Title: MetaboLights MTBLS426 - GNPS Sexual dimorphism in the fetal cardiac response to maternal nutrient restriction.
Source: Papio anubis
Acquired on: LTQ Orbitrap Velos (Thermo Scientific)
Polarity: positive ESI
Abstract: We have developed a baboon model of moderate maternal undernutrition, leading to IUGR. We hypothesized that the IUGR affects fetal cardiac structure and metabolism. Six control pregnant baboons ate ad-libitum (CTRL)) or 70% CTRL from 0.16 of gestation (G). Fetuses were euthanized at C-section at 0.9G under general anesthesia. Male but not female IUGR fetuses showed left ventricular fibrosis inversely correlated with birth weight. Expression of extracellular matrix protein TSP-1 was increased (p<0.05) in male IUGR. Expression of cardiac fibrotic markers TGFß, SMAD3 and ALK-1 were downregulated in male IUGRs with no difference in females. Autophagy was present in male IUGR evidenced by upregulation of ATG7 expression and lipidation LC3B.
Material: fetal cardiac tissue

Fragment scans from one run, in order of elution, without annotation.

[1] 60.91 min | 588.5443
248.1959;3244|250.2508;398|262.2484;6694|280.2794;353|283.2796;223|313.2760;2308|
314.2790;4587|315.2864;3066|343.3588;237|552.5646;351|553.6903;8808|558.6860;1739|
570.0534;810|570.6836;9999|571.6240;5292

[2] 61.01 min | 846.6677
184.0273;3755|397.3720;320|578.5456;513|660.8665;444|661.7812;9999|705.7360;1791|
723.6287;677|786.8820;366|787.8049;2488|788.7758;5634|803.7723;1316|828.7407;249

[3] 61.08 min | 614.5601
264.2326;357|313.3025;2457|314.2927;4292|315.2993;2785|339.3321;1860|340.3310;4016|
341.3004;2373|577.7538;312|579.6071;9999|596.8136;1154|597.6282;8163

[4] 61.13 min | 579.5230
121.0737;479|123.0754;778|135.0745;1248|136.0785;620|137.0805;923|149.1092;1014|
151.1207;865|163.1159;577|165.1462;815|221.2303;507|239.2523;5102|240.2428;3919|
247.2670;2366|248.2624;2485|265.2636;9761|266.2495;9999|267.2260;956|313.3061;2754|
314.3217;3040|321.3224;1379|322.3192;2077|504.5863;1620

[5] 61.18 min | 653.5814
213.2201;540|269.3081;1015|283.2328;770|293.2332;2397|297.2450;1200|311.2865;8119|
315.3216;1075|339.3092;1756|341.3548;804|353.3027;791|371.3658;1656|381.3782;1299|
382.4428;1454|385.3437;2370|387.3889;1889|548.6693;1759|561.7032;1119|576.5742;592|
579.6371;1393|597.7025;1047|635.6881;9999|636.6673;989

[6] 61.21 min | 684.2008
95.0853;272|147.0654;600|149.0447;3672|167.0553;684|207.0319;628|221.0841;4831|
223.0636;784|225.0426;3647|239.0948;1918|266.9987;776|281.0509;1831|285.0094;2361|
299.0612;1759|324.9860;341|341.0174;9789|355.0696;6918|359.0283;9999|400.9844;1651|
415.0362;370|418.9945;760|429.0882;3217|475.0031;758

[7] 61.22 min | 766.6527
124.9997;679|146.9816;242|184.0730;9599|252.2683;1282|264.2683;9999|282.2788;1058|
340.3572;216|588.6069;224

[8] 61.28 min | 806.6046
184.0219;814|294.3143;301|361.3226;1770|392.3493;6288|415.3810;2993|418.3683;343|
446.3812;9999|665.6969;1485|747.6027;808|762.6660;327|788.7060;1970

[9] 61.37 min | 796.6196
184.0094;9999|184.9728;257|508.4780;231|528.3946;951|612.6644;240|655.6926;1383|
736.6622;1965|737.6572;1053

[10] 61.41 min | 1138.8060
632.6783;1611|633.7236;2981|634.7419;2863|652.8038;300|795.0269;215|795.9230;738|
796.8993;569|814.8273;223|956.9045;213|957.9194;662|958.8597;1427|975.8438;392|
976.7880;782|1120.8750;9999|1121.6877;230

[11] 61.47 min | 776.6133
184.0057;6913|184.9993;876|186.0118;511|385.3295;632|392.3538;1744|497.4290;219|
652.7274;9999|758.6947;388

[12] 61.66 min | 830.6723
124.9997;322|184.0730;9999|185.0765;1119|186.0774;303|309.2787;1905|311.2941;2014

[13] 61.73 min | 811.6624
146.9816;2820|184.0729;9999|185.0766;682|605.5478;555|606.5511;528|626.5832;1097|
627.5887;6703|628.5963;2295|750.5736;478|751.5831;5590|752.5911;2336

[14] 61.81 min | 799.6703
184.0294;9999|185.0189;1160|522.5339;203|605.7686;205|659.7189;510|740.7118;361|
741.6793;301|757.6572;285|770.3377;1118|781.8231;606|782.8500;566|791.0001;244

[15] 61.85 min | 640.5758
263.2536;308|264.3135;325|337.3301;1263|338.3419;2732|339.3585;1960|341.3800;3034|
342.3778;5146|343.3861;3542|360.4202;281|603.7451;278|604.9384;731|605.7028;9999|
622.7057;404|623.6971;3515

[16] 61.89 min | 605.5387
137.0830;974|149.0516;1201|163.0616;1574|175.1035;969|245.2009;2994|246.2078;2487|
263.2159;7063|264.2101;6874|265.2280;2884|267.2285;2530|268.2248;1862|319.2388;7712|
320.2819;9999|321.2788;2331|341.3275;4095|342.3348;5469|343.3552;939|530.5928;3065|
531.5749;1655|548.6924;938|586.6710;7265|587.6597;4738

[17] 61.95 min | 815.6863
184.0628;9999|185.0185;2563|186.0300;840|797.7864;2441

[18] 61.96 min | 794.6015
124.9997;322|146.9817;1553|184.0730;9999|307.2993;527|589.5554;292|611.5377;280|
735.5297;1231

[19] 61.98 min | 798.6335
184.0222;9999|185.0013;652|529.4576;211|604.7879;257|656.7830;448|657.7471;2127|
737.8016;203|738.7392;1286|739.7567;711|754.7000;482|755.6944;276|769.4362;732|
790.1172;202

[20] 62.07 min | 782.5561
184.0373;2411|294.3145;286|364.3250;752|389.4119;238|390.4012;1037|391.4230;4006|
392.3644;9999|393.3547;986|419.4521;480|420.4229;398|421.4051;489|446.4319;881|
599.6426;467|641.6995;3996|722.6920;687|723.6534;2014|764.7449;1418

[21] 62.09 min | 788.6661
124.9997;442|184.0730;9999|185.0766;2367|186.0774;1163

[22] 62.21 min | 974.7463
632.7851;9286|650.7999;1240|734.8192;263|773.0801;348|773.8507;1338|791.8929;308|
794.9030;388|805.9587;216|812.6484;261|894.4136;289|956.9496;9999|957.8897;329|
965.4589;201

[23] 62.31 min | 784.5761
184.0174;9999|184.9480;569|391.4241;1088|392.3962;4450|393.3732;3679|394.3643;1027|
483.4590;605|511.5233;572|579.7145;332|600.7020;321|601.6788;566|642.8009;540|
643.7523;1490|723.8578;278|724.6793;1958|725.6557;2571|749.7529;333|765.7526;696|
766.7632;565

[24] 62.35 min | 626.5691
313.3185;1474|325.3571;326|327.3287;6948|339.3468;5727|353.3450;1529|591.6343;9999|
592.3219;241|596.7280;282|607.6819;246|608.9174;981|609.6855;7695

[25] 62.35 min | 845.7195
104.1066;1139|146.9816;3086|184.0728;9745|264.2686;894|520.8303;2097|521.3315;3498|
521.8279;4043|522.3301;1942|529.8380;875|530.3336;828|530.8348;1288|612.6070;3008|
613.6098;1769|630.6171;2024|631.6208;1000|637.3694;741|662.5552;2644|786.5477;9999|
797.5947;840|798.0954;976|806.5994;735|836.1353;945

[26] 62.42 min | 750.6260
146.9817;340|184.0731;9999|185.0767;2273|186.0775;915|626.5839;3474

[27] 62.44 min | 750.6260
184.0642;4621|185.0664;1067|186.0630;294|626.7769;9999

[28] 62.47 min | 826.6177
95.0851;249|184.0730;9999|185.0767;1846|186.0774;622|397.3669;612|398.3707;1014|
399.3736;696|683.5939;245|684.6001;406|685.6072;7245

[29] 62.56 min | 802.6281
183.9997;9999|185.0118;428|659.7434;577|660.7274;2939|661.7382;6850|759.6555;835|
783.8016;254|784.8014;235

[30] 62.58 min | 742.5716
184.0208;9999|406.3812;1210|468.4565;235|469.4805;212|480.4621;238|502.4185;846|
587.6590;278|601.6046;2387|682.7286;202|683.6467;777

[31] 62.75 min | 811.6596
124.9995;384|146.9816;3469|184.0729;9999|185.0764;751|264.2679;232|587.6016;229|
605.5498;290|606.5527;559|626.5831;969|627.5872;5288|628.5937;2302|751.5804;1141|
752.5870;544

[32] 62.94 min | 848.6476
184.0173;9999|526.5820;978|562.6050;248|580.5403;624|663.7794;813|707.7844;4814|
725.6733;251|788.9224;646|789.7576;1207|790.8312;274|804.8085;234|805.7341;1562|
839.0815;579

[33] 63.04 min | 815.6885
184.0260;9999|185.0217;2073|186.0141;604|796.9462;269|797.8329;2119

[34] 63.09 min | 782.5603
184.0647;7157|363.3651;420|389.4025;211|390.4371;508|391.4636;3933|392.3825;9999|
393.3742;917|394.3976;248|420.4329;2132|598.6776;269|599.6779;1683|641.7587;2663|
722.7711;2622|723.6932;7924|764.8009;1647

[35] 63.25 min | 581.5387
123.0394;1854|124.0301;886|125.0370;512|137.0462;2067|138.0664;954|139.0414;451|
151.0800;1388|152.1060;662|165.1269;1064|166.0899;510|179.2079;737|193.1810;413|
221.1947;1043|222.2252;1126|239.2065;9999|240.2076;7848|241.2924;580|249.2491;1583|
250.2615;1610|267.2327;6859|268.2670;6781|269.2678;402

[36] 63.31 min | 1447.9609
597.6267;6913|599.6772;9999|836.7515;687|877.9119;1987|915.9629;671|927.8933;1017|
989.7811;640|1013.9158;1467|1031.9586;937|1088.0272;691|1114.0164;819|1168.0260;1334|
1169.9154;1872|1187.9447;725|1196.2491;1459|1214.1324;2023|1277.9591;724|1349.8671;2135|
1350.4697;686|1387.3046;784|1429.8822;4677|1432.5968;1300

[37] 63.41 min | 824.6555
184.0130;6938|184.9978;386|641.6550;286|683.7515;9999|764.7215;328|765.7115;1032|
795.1658;402|795.8014;315|815.6727;432|816.3878;238

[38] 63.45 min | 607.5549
135.0602;1022|137.0462;868|138.0718;500|149.0634;1115|151.0772;1152|152.1572;485|
165.1334;501|247.2374;2465|248.2220;2401|249.2441;1329|250.2730;824|265.2509;9999|
266.2560;9917|267.2615;4696|268.2686;3232|321.3078;1524|322.3309;2135|323.3283;532|
341.3593;1759|342.3445;2214|532.6282;1721|533.7153;498

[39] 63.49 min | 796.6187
183.9754;6630|184.9843;385|264.2499;1554|265.2393;1102|528.4053;405|591.6876;212|
612.7133;535|613.7446;550|614.8199;574|615.7321;2956|616.7229;873|617.7488;549|
633.7793;889|634.7537;272|655.6745;1786|735.8846;987|736.6819;8285|737.6433;9999

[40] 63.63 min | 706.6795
95.0850;451|99.0801;288|109.1006;334|121.1008;256|123.1166;275|124.9995;233|
135.1169;301|184.0729;9999|185.0769;361|237.2216;357|263.2365;611|264.2679;829|
266.2849;322|407.3155;1505|409.3305;2988|435.3462;2466|573.4874;1714|601.5189;739

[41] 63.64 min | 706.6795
184.0125;3230|185.0867;224|263.2011;345|266.3217;254|393.4178;204|407.3818;3188|
409.3661;6576|435.3937;7079|437.4037;715|565.6590;1014|573.5863;9999|580.5472;255|
601.6043;4157|602.4050;202|629.8824;531|630.7529;4816|648.6478;3657|671.6995;1348|
688.6979;668|689.6723;7465

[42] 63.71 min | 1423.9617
337.3881;731|573.6440;9999|599.6008;8412|631.8941;521|699.5240;505|822.6796;545|
848.7236;491|851.6411;453|853.9888;806|861.9178;500|875.7424;436|877.7294;528|
990.0554;1005|1007.9729;500|1085.1002;374|1143.8890;1142|1162.1483;881|1187.9199;812|
1190.2393;731|1334.1160;787|1405.4700;871|1406.2406;2561

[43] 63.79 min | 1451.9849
599.6340;7138|600.6463;9999|601.6268;5454|602.4785;388|735.7821;367|825.5013;657|
881.9844;908|890.7761;389|937.0468;1013|937.8984;328|1016.6722;1254|1018.0398;1157|
1153.1045;491|1171.1592;1053|1171.9753;462|1189.4022;428|1200.2341;482|1217.1754;378|
1218.2162;668|1298.2743;539|1354.3635;888|1434.1166;3410

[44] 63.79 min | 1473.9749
599.6505;2878|600.6637;4545|601.6597;2315|855.5818;264|856.6455;467|857.7290;346|
873.6445;5317|874.6627;9999|875.6566;7109

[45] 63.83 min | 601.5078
133.0555;1058|135.0770;1490|147.0646;1304|149.0972;1543|161.1059;1457|162.0849;884|
163.1036;1899|164.0867;927|175.1060;1919|176.0913;1216|177.1290;1243|189.1331;1016|
245.2336;2263|246.2173;1919|263.2374;8920|264.2168;8349|319.3170;8110|320.2820;9999|
321.2833;1534|508.5583;958|526.5718;2883|544.5767;1415

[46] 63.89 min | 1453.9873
599.7618;5678|600.7399;8095|601.7198;9999|602.6951;6210|603.8905;1761|638.9273;848|
667.6675;1125|685.6213;882|825.4821;1628|834.7014;748|849.7708;1216|855.7035;964|
881.8995;859|882.8588;1219|1035.0928;1230|1172.8312;1274|1220.3851;860|1300.3134;865|
1356.2306;892|1396.0378;753|1435.1849;1443|1436.3018;940

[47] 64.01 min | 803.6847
184.0494;9999|185.0143;2121|186.0591;474|784.8760;724|785.9014;1550

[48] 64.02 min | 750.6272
184.0729;9999|185.0766;2297|186.0773;1177|750.6297;414

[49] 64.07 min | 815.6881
184.0067;9999|184.9731;1869|186.0644;579|797.8022;2422

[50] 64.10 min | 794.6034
183.9831;9999|184.9946;296|508.4498;201|521.5455;251|526.4278;1078|652.5884;242|
653.7468;1404|735.6765;902

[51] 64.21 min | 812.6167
184.0337;9999|185.0248;784|511.5534;570|752.6800;1232|753.7549;1218|793.8347;697|
794.8634;785

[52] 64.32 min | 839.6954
183.9837;9999|185.0060;328|654.7278;579|656.6542;329|698.7131;1321|779.6890;341|
780.6631;2461|792.8064;302|821.7722;2663

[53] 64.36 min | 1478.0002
601.7194;1949|768.8725;2160|859.6489;1597|875.7275;1980|876.7711;6718|877.6440;9999|
878.7166;2413|891.7126;1880|894.8923;2353|895.6879;2269|927.9813;2983|1043.0559;1551|
1104.0321;3652|1114.1636;1565|1141.7872;1919|1171.8712;1550|1198.0105;3105|1364.3149;2527|
1380.1293;3137|1433.1733;2903|1459.5337;2442|1460.1987;5034

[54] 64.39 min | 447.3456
85.0942;2605|99.0590;1935|141.0795;8808|148.9887;828|289.1605;9999|307.2209;3559

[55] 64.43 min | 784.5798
184.0311;9999|184.9445;528|392.3529;2583|393.4189;984|448.4721;766|600.7423;244|
601.7028;268|643.7830;229|724.7415;1166|725.7157;742|766.8154;545

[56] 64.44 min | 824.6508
184.0295;9999|556.5231;393|640.7364;236|641.8207;408|683.7689;2114|764.7976;5380|
765.7582;6069|766.4642;235|781.7362;605

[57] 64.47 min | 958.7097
327.3121;985|395.4761;740|463.5356;699|477.4304;1460|489.4268;655|531.5142;687|
545.5065;1262|585.5425;818|587.5300;1053|655.5978;649|705.5446;724|721.6851;710|
723.6768;932|749.6926;617|763.6313;804|817.7238;854|859.7742;1093|905.8935;865|
923.7894;8476|940.0319;622|940.9486;1199|941.8022;9999

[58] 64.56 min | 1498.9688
599.6481;4074|600.6844;3552|602.6049;234|623.7827;214|625.6893;3881|626.7151;3877|
855.6978;418|856.7087;495|873.6550;9999|874.6520;9745|875.6931;442|876.7075;303|
881.6814;423|882.6602;459|897.7075;320|898.7175;647|899.7058;9003|900.6576;9989|
901.3030;289

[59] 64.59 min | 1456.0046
361.1820;1357|584.8375;1830|599.6546;5039|612.8369;1902|707.7197;1445|708.5944;1328|
735.9032;1525|821.5881;2181|856.2848;4482|857.5944;9999|873.5477;4426|874.7169;5131|
1031.8307;2093|1048.7791;1372|1067.8535;1389|1217.0947;1950|1268.4816;1958|1333.1986;1531|
1366.6230;2140|1401.6189;1394|1402.9756;1795|1438.3943;1307

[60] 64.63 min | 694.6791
309.3601;1038|393.4043;2612|395.4555;503|397.4812;5361|407.4163;2210|409.4722;808|
421.4204;426|423.3917;409|553.9363;342|561.7107;354|570.7294;682|575.6535;409|
579.7987;651|589.7280;1099|603.7728;3601|618.1387;368|618.8233;7060|636.7867;9999|
651.3270;338|659.8137;1130|676.7386;4096|677.8459;1908

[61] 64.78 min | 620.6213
250.2836;1965|251.2809;2090|252.2742;561|264.2884;4279|265.2750;4885|266.3008;1315|
282.3005;467|283.3530;640|589.7710;1034|590.7878;1745|601.0154;542|601.8006;7104|
602.7549;9999

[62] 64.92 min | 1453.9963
545.5420;476|599.7416;8368|600.6755;9999|601.6321;8910|602.6583;6415|603.6741;2966|
620.6068;357|735.6417;237|852.5691;279|853.8719;960|878.9681;560|881.7817;679|
919.9766;764|937.9716;1360|963.1522;933|1017.0548;408|1064.0897;677|1173.0112;1137|
1202.2438;962|1355.9076;2788|1436.0758;3083|1437.4691;559

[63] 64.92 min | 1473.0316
599.5715;3081|600.6546;3684|855.7264;256|856.6665;357|873.5627;9999|874.5834;8407
